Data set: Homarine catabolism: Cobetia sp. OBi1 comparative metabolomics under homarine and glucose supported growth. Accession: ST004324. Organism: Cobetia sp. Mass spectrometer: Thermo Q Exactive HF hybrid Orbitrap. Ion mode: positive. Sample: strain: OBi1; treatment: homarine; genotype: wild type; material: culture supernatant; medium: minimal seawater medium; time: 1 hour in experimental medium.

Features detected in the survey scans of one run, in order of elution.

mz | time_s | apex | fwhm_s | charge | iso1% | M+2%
122.007 | 875 | 1.8e5 | 75 | - | - | -
196.108 | 876 | 9.6e4 | 6 | - | - | -
354.337 | 876 | 4.6e4 | 7 | - | - | -
227.212 | 876 | 2.4e4 | 34 | - | - | -
283.070 | 876 | 2.1e4 | 62 | - | - | -
165.064 | 878 | 2.5e4 | 43 | - | - | -
136.022 | 880 | 4.1e4 | 10 | - | - | -
148.112 | 880 | 2.4e4 | 241 | - | - | -
334.090 | 881 | 2.2e4 | 65 | - | - | -
163.098 | 881 | 1.9e4 | 15 | - | - | -
124.087 | 882 | 1.9e5 | 10 | - | - | -
261.076 | 882 | 3.1e4 | 57 | - | - | -
85.052 | 882 | 2.3e4 | 18 | - | - | -
75.094 | 883 | 2.2e4 | 36 | - | - | -
138.066 | 883 | 2.0e4 | 26 | - | - | -
179.064 | 884 | 2.4e4 | 121 | - | - | -
118.087 | 885 | 1.6e5 | 75 | - | - | -
120.056 | 885 | 3.5e4 | 13 | - | - | -
341.943 | 885 | 2.3e4 | 46 | - | - | -
125.091 | 885 | 2.1e4 | 133 | - | - | -
100.113 | 886 | 1.3e5 | 151 | 1 | 9 | -
95.044 | 887 | 6.4e4 | 115 | - | - | -
105.045 | 887 | 3.5e4 | 103 | - | - | -
124.087 | 888 | 2.2e5 | 8 | - | - | -
94.546 | 888 | 4.7e4 | 18 | - | - | -
114.067 | 888 | 2.1e4 | 35 | - | - | -
95.050 | 889 | 8.8e4 | 15 | - | - | -
75.101 | 891 | 1.7e5 | 9 | - | - | -
251.985 | 891 | 2.0e4 | 57 | - | - | -
136.087 | 891 | 2.0e4 | 78 | - | - | -
227.350 | 891 | 1.9e4 | 35 | - | - | -
203.007 | 891 | 1.9e4 | 54 | - | - | -
360.146 | 892 | 1.9e4 | 30 | - | - | -
100.076 | 893 | 2.1e5 | 31 | - | - | -
75.101 | 894 | 1.7e5 | 5 | - | - | -
95.050 | 894 | 8.8e4 | 6 | - | - | -
104.108 | 895 | 6.5e4 | 37 | - | - | -
148.087 | 896 | 2.1e4 | 75 | - | - | -
158.015 | 897 | 2.2e4 | 30 | - | - | -
100.025 | 898 | 1.4e5 | 202 | - | - | -
